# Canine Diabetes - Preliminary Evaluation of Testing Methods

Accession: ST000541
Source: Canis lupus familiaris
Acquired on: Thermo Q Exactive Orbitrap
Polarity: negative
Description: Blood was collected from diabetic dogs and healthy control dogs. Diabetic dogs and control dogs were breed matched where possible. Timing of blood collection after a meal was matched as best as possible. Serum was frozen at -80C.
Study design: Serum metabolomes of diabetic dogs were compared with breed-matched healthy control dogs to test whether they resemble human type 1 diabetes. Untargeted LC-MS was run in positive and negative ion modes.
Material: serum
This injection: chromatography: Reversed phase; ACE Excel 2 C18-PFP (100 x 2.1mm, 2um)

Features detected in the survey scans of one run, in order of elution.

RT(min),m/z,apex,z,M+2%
0.11,199.8050,8.1e4,-,-
0.11,166.9243,1.2e5,-,-
0.13,92.0067,1.2e5,-,-
0.13,164.9272,3.3e5,-,-
0.14,197.8079,1.9e5,-,-
0.14,195.8109,1.4e5,-,-
0.14,92.0250,5.3e5,1,-
0.15,92.0066,1.4e5,-,-
0.16,88.9660,1.4e5,-,-
0.16,88.9645,1.5e5,-,-
0.16,72.9925,5.3e5,-,-
0.16,138.0309,1.4e5,-,-
0.16,84.0087,1.3e5,-,-
0.16,100.9879,7.6e4,-,-
0.18,75.0082,1.2e5,-,-
0.19,92.0066,1.5e5,-,-
0.22,92.0066,1.6e5,-,-
0.23,88.9654,1.6e5,-,-
0.24,100.9879,7.5e4,-,-
0.26,89.0097,1.7e5,-,-
0.29,92.0066,1.7e5,-,-
0.29,100.9879,8.3e4,-,-
0.29,127.0149,7.7e4,-,-
0.30,255.8220,8.0e4,-,-
0.31,92.0066,1.7e5,-,-
0.32,92.0250,2.0e5,-,-
0.32,103.0146,1.6e5,-,-
0.33,208.9169,7.5e4,-,-
0.34,88.9653,1.7e5,-,-
0.34,133.0142,1.5e5,1,14
0.37,87.0084,3.6e5,-,-
0.37,92.0250,1.6e5,-,-
0.38,92.0066,1.7e5,-,-
0.38,100.9879,9.5e4,-,-
0.38,112.9990,2.5e5,-,-
0.38,198.9363,1.7e5,-,-
0.39,146.9611,2.9e5,-,-
0.40,134.9939,1.6e5,-,-
0.40,100.9879,9.5e4,-,-
0.40,93.0075,8.4e4,-,-
0.42,88.9658,1.7e5,-,-
0.42,172.9405,2.2e5,-,-
0.44,92.0250,1.2e5,-,-
0.44,92.0066,1.6e5,-,-
0.44,216.9299,1.2e5,-,-
0.47,196.9206,8.1e4,-,-
0.48,218.9457,4.8e5,-,-
0.48,418.9028,1.6e5,-,-
0.50,96.9693,4.4e5,-,-
0.50,92.0250,1.0e5,-,-
0.51,178.9833,2.1e5,-,-
0.53,100.9879,1.0e5,-,-
0.54,92.0066,1.7e5,-,-
0.54,186.9648,1.6e5,-,-
0.54,148.9546,8.9e4,-,-
0.54,262.9355,4.2e5,-,-
0.56,204.9795,1.0e5,-,-
0.56,322.8978,2.3e5,1,-
0.56,89.0747,1.1e5,-,-
0.57,88.8992,1.1e5,-,-
0.57,118.9986,5.6e5,-,-
0.57,195.8109,1.7e5,-,-
0.57,197.8078,2.3e5,-,-
0.57,232.9744,1.1e5,-,-
0.57,89.0767,1.0e5,-,-
0.57,88.9010,8.7e4,-,-
0.58,199.8049,1.0e5,-,-
0.58,100.9878,9.4e4,-,-
0.59,222.9356,1.3e5,-,-
0.59,89.0097,1.9e5,-,-
0.59,89.0109,1.5e5,-,-
0.60,298.9166,2.6e5,1,7
0.60,130.9836,9.2e4,1,-
0.60,176.9620,3.0e5,1,-
0.61,170.8332,4.9e5,1,71
0.61,290.9480,4.1e5,1,13
0.61,168.8361,3.3e5,-,-
0.61,174.8283,1.6e5,-,-
0.61,256.9549,1.2e5,-,-
0.61,148.9495,1.1e5,-,-
0.61,150.9628,9.0e4,-,-
0.61,224.9505,1.2e5,1,-
0.61,204.9568,1.1e5,-,-
0.61,148.9670,7.5e4,-,-
0.62,228.9599,5.5e5,1,-
0.62,242.9433,3.5e5,-,-
0.62,146.9466,3.4e5,-,-
0.62,240.9281,2.0e5,-,-
0.62,164.9568,1.5e5,-,-
0.62,222.9470,9.4e4,-,-
0.62,148.9437,9.2e4,-,-
0.62,84.9902,6.3e5,-,-
0.62,268.9526,5.6e5,1,-
0.62,226.9659,3.0e5,1,-
0.62,128.9805,2.7e5,-,-
0.62,308.9155,2.0e5,-,-
0.62,178.9573,2.0e5,-,-
0.62,378.9179,2.0e5,-,-
0.62,310.9313,1.7e5,-,-
0.62,304.9036,1.7e5,-,-
0.62,236.9160,1.5e5,-,-
0.62,340.9370,1.4e5,-,-
0.62,184.9702,1.0e5,-,-
0.62,172.9703,9.3e4,-,-
0.62,123.9020,8.5e4,-,-
0.62,244.9286,8.4e4,-,-
0.62,358.9474,7.7e4,-,-
0.62,358.9221,5.8e5,-,-
0.62,380.9043,5.4e5,1,-
0.62,334.9245,5.3e5,1,-
0.62,446.9030,4.6e5,1,-
0.62,448.8912,4.4e5,-,-
0.62,402.9113,2.8e5,1,-
0.62,446.8754,2.3e5,-,-
0.62,362.9405,2.1e5,1,15
0.62,294.9532,1.8e5,1,22
0.62,376.9033,1.7e5,-,-
0.62,378.8884,1.4e5,-,-
0.62,380.9291,1.1e5,-,-
0.62,490.8655,1.1e5,-,-
0.62,512.8790,1.0e5,-,-
0.62,336.9407,1.0e5,-,-
0.62,514.8945,1.0e5,-,-
0.62,155.9915,9.4e4,-,-
0.62,394.8904,9.4e4,-,-
0.62,602.8434,8.7e4,-,-
0.63,648.8749,6.1e5,1,8
0.63,516.8782,3.6e5,1,-
0.63,584.8655,3.2e5,-,-
0.63,114.9361,1.9e5,-,-
0.63,116.9344,1.1e5,-,-
0.63,786.8149,9.2e4,-,-
0.63,445.8683,8.9e4,-,-
0.63,558.8843,8.8e4,-,-
0.63,140.9806,8.2e4,-,-
0.63,788.8309,2.1e5,-,-
0.63,687.8574,1.1e5,-,-
0.63,716.8047,8.2e4,-,-
0.63,754.8416,7.8e4,-,-
0.63,689.8716,3.1e5,-,-
0.63,514.8619,1.8e5,1,-
0.63,292.9508,1.5e5,-,-
0.63,688.8649,1.4e5,-,-
0.63,823.8375,1.2e5,-,-
0.63,755.8456,1.2e5,-,-
0.63,650.8341,1.1e5,-,-
0.63,724.3672,1.0e5,-,-
0.63,854.8060,9.6e4,-,-
0.63,670.8514,9.6e4,-,-
0.63,760.8526,8.1e4,-,-
0.64,722.8568,6.4e5,1,-
0.64,790.8448,5.4e5,1,-
0.64,858.8320,4.0e5,1,-
0.64,926.8199,3.2e5,1,-
0.64,825.8466,3.0e5,-,-
0.64,652.8542,2.8e5,1,-
0.64,720.8425,2.7e5,1,-
0.64,620.8771,1.7e5,-,-
0.64,856.8182,1.6e5,1,-
0.64,585.8732,1.6e5,-,-
0.64,756.8528,1.5e5,-,-
0.64,758.3604,1.3e5,-,-
0.64,582.8474,1.3e5,-,-
0.64,619.8677,1.3e5,-,-
0.64,924.8056,1.2e5,1,-
0.64,718.8210,1.2e5,-,-
0.64,961.8222,1.2e5,-,-
0.64,824.8388,1.2e5,-,-
0.64,792.3545,1.1e5,-,-
0.64,994.8072,1.0e5,1,-
0.64,690.3728,1.0e5,-,-
0.64,551.8798,8.8e4,-,-
0.64,892.8239,8.4e4,-,-
0.64,895.3432,2.5e5,-,-
0.64,621.8837,2.1e5,-,-
0.64,789.8402,1.5e5,-,-
0.64,860.3407,1.0e5,-,-
0.64,794.8669,9.0e4,-,-
0.64,618.8605,7.9e4,-,-
0.64,759.3681,3.8e5,2,-
0.64,793.3614,3.7e5,-,-
0.64,757.8581,3.5e5,-,-
0.64,622.8915,2.8e5,-,-
0.64,902.8286,2.2e5,-,-
0.64,929.3362,1.8e5,2,-
0.64,963.3294,1.8e5,-,-
0.64,893.8342,1.8e5,-,-
0.64,657.3866,1.4e5,-,-
0.64,826.3488,1.1e5,-,-
0.64,602.8491,1.1e5,-,-
0.64,664.8717,1.1e5,-,-
0.64,733.3602,8.2e4,2,-
0.65,962.8286,4.1e5,1,-
0.65,996.8227,3.3e5,1,-
0.65,725.3742,3.3e5,1,-
0.65,827.3557,3.1e5,2,-
0.65,936.8221,2.0e5,1,-
0.65,944.8091,1.1e5,-,-
0.65,451.9117,1.1e5,-,-
0.65,869.3347,9.6e4,2,-
0.65,692.8424,9.4e4,-,-
0.65,630.8803,8.8e4,-,-
0.65,835.3419,8.2e4,2,-
0.65,604.8718,5.6e5,1,-
0.65,740.8460,3.5e5,1,-
0.65,834.8416,3.5e5,1,-
0.65,766.8538,3.2e5,-,-
0.65,861.3497,2.9e5,2,-
0.65,732.8620,2.9e5,1,-
0.65,800.8480,2.7e5,1,-
0.65,868.8351,2.6e5,1,-
0.65,698.8665,2.5e5,1,-
0.65,691.3803,2.4e5,-,-
0.65,876.8222,1.9e5,-,-
0.65,970.8151,1.8e5,-,-
0.65,801.3490,9.9e4,2,-
0.65,594.8533,6.2e5,1,-
0.65,400.9092,6.0e5,1,-
0.65,662.8405,5.9e5,-,-
0.65,332.9217,5.9e5,-,-
0.65,730.8288,5.1e5,-,-
0.65,798.8160,5.0e5,-,-
0.65,672.8596,4.5e5,1,-
0.65,866.8050,4.4e5,1,-
0.65,761.8435,3.9e5,1,-
0.65,934.7916,3.8e5,-,-
0.65,727.8496,3.2e5,-,-
0.65,693.8564,3.0e5,-,-
0.65,863.8245,2.9e5,-,-
0.65,795.8381,2.9e5,-,-
0.65,829.8311,2.9e5,-,-
0.65,808.8344,2.7e5,1,15
0.65,897.8196,2.0e5,1,-
0.65,931.8141,1.8e5,-,-
0.65,659.8621,1.6e5,-,-
0.65,113.9808,1.4e5,-,-
0.65,208.9374,1.2e5,-,-
0.65,625.8686,1.0e5,-,-
0.65,98.9556,1.0e5,-,-
0.65,388.8759,9.7e4,-,-
0.65,623.3931,9.6e4,-,-
0.66,264.9343,4.5e5,-,-
0.66,753.8520,3.7e5,-,-
0.66,128.9597,2.8e5,-,-
0.66,232.9349,2.6e5,-,-
0.66,889.8289,2.0e5,-,-
0.66,822.8404,1.5e5,-,-
0.66,957.8130,1.1e5,-,-
0.66,822.3390,8.7e4,-,-
0.66,850.8192,5.0e5,-,-
0.66,304.9034,4.0e5,-,-
0.66,312.8773,2.4e5,-,-
0.66,704.8155,6.3e5,-,-
0.66,146.9467,3.9e5,-,-
0.66,244.8881,3.8e5,-,-
0.66,236.9160,2.7e5,-,-
0.66,154.9188,1.6e5,-,-
0.67,616.7704,5.3e5,-,-
0.67,426.8304,5.1e5,-,-
0.67,610.7362,4.8e5,-,-
0.67,606.7411,4.6e5,-,-
0.67,494.8182,4.2e5,-,-
0.67,668.6949,3.8e5,-,-
0.67,368.8714,3.4e5,-,-
0.67,284.8455,1.8e5,-,-
0.67,226.8873,1.5e5,-,-
0.67,148.9437,1.4e5,-,-
0.67,314.8609,1.2e5,-,-
0.67,538.7541,6.1e5,-,-
0.67,484.7891,5.9e5,-,-
0.67,656.6688,4.7e5,-,-
0.67,666.6971,4.7e5,-,-
0.67,596.7138,3.8e5,-,-
0.67,602.7036,2.5e5,-,-
0.67,660.6647,2.0e5,-,-
0.67,312.8636,2.0e5,-,-
0.67,418.7989,2.0e5,-,-
0.67,724.6581,1.9e5,-,-
0.67,623.6735,1.7e5,-,-
0.67,544.7451,1.4e5,-,-
0.67,774.5836,1.3e5,-,-
0.67,614.6844,1.2e5,-,-
0.67,592.6747,5.3e5,-,-
0.67,658.6652,5.1e5,-,-
0.67,528.7256,4.8e5,-,-
0.67,646.6412,4.2e5,1,-
0.67,586.6852,3.9e5,-,-
0.67,206.9725,3.9e5,-,-
0.67,534.7149,3.4e5,-,-
0.67,476.7574,2.9e5,-,-
0.67,292.8520,2.8e5,-,-
0.67,822.5115,2.7e5,-,-
0.67,716.6243,2.6e5,-,-
0.67,708.5947,2.4e5,-,-
0.67,150.9828,2.3e5,-,-
0.67,714.6298,2.1e5,-,-
0.67,486.7401,1.7e5,-,-
0.67,615.6418,1.6e5,-,-
0.67,832.5417,1.5e5,-,-
0.67,556.7258,1.3e5,-,-
0.67,554.6865,1.2e5,-,-
0.67,677.6164,1.1e5,-,-
0.68,524.6871,5.9e5,-,-
0.68,648.6373,5.3e5,1,72
0.68,518.6988,5.1e5,-,-
0.68,350.8111,4.1e5,-,-
0.68,408.7696,3.8e5,-,-
0.68,706.5970,3.2e5,-,-
0.68,698.5657,3.1e5,-,-
0.68,808.4565,2.4e5,-,-
0.68,824.5101,2.3e5,-,-
0.68,754.5267,2.0e5,-,-
0.68,627.5811,2.0e5,-,-
0.68,585.6645,2.0e5,-,-
0.68,826.5089,1.8e5,-,-
0.68,667.5880,1.7e5,-,-
0.68,468.7257,1.7e5,-,-
0.68,668.5881,1.6e5,-,-
0.68,766.5523,1.6e5,-,-
0.68,556.6833,1.5e5,-,-
0.68,672.6014,1.5e5,-,-
0.68,596.5806,1.4e5,-,-
0.68,176.9621,1.4e5,-,-
0.68,820.5118,1.4e5,-,-
0.68,546.6542,1.4e5,-,-
0.68,673.5984,1.3e5,-,-
0.68,550.6721,1.3e5,-,-
0.68,642.6143,1.2e5,-,-
0.68,671.6049,1.2e5,-,-
0.68,612.6448,1.2e5,-,-
0.68,726.5468,1.2e5,-,-
0.68,644.6396,1.1e5,-,-
0.68,741.4773,1.1e5,-,-
0.68,622.6282,1.1e5,-,-
0.68,651.5444,1.1e5,-,-
0.68,213.0857,1.0e5,-,-
0.68,636.6122,5.5e5,-,-
0.68,802.4593,5.0e5,-,-
0.68,814.4827,4.5e5,-,-
0.68,812.4842,3.8e5,-,-
0.68,584.6447,3.2e5,-,-
0.68,816.4872,2.9e5,-,-
0.68,657.5595,2.5e5,-,-
0.68,604.6131,2.4e5,-,-
0.68,756.5242,2.2e5,-,-
0.68,599.5996,2.1e5,-,-
0.68,595.5836,2.0e5,-,-
0.68,704.5997,2.0e5,-,-
0.68,684.5423,1.9e5,-,-
0.68,555.6854,1.8e5,-,-
0.68,613.6440,1.8e5,-,-
0.68,643.6221,1.8e5,-,-
0.68,507.6482,1.7e5,-,-
0.68,634.5990,1.7e5,-,-
0.68,692.5520,1.6e5,-,-
0.68,610.6298,1.6e5,-,-
0.68,622.5500,1.6e5,-,-
0.68,547.6539,1.3e5,-,-
0.68,872.4358,1.3e5,-,-
0.68,764.5531,1.2e5,-,-
0.68,487.6979,1.2e5,-,-
0.68,219.8774,1.2e5,-,-
0.68,740.4779,1.1e5,-,-
0.68,544.6579,1.0e5,-,-
0.68,715.5173,9.4e4,-,-
0.68,466.7285,6.2e5,-,-
0.68,638.6080,6.2e5,1,66
0.68,576.6572,4.2e5,-,-
0.68,686.5398,3.7e5,1,96
0.68,746.4964,2.2e5,1,-
0.68,609.6287,2.1e5,-,-
0.68,517.6756,2.1e5,-,-
0.68,663.5704,2.1e5,-,-
0.68,652.5416,2.0e5,-,-
0.68,608.6362,1.8e5,-,-
0.68,714.5320,1.5e5,-,-
0.68,661.5748,1.4e5,-,-
0.68,565.6054,1.4e5,-,-
0.68,602.6166,1.4e5,-,-
0.68,551.6691,1.3e5,-,-
0.68,683.5184,1.2e5,-,-
0.68,593.5865,1.2e5,-,-
0.68,586.6393,1.1e5,-,-
0.68,572.5729,9.5e4,-,-
0.69,804.4548,6.1e5,-,-
0.69,628.5792,5.8e5,1,91
0.69,516.6545,2.8e5,-,-
0.69,822.4237,2.3e5,-,-
0.69,623.5653,2.3e5,-,-
0.69,422.7470,2.2e5,-,-
0.69,633.5936,2.2e5,-,-
0.69,605.6120,2.2e5,1,-
0.69,818.4198,2.1e5,-,-
0.69,625.5619,2.1e5,-,-
0.69,600.6003,2.1e5,1,-
0.69,635.5913,2.0e5,-,-
0.69,603.6153,1.9e5,-,-
0.69,287.8650,1.9e5,-,-
0.69,810.4822,1.9e5,-,-
0.69,828.4581,1.8e5,-,-
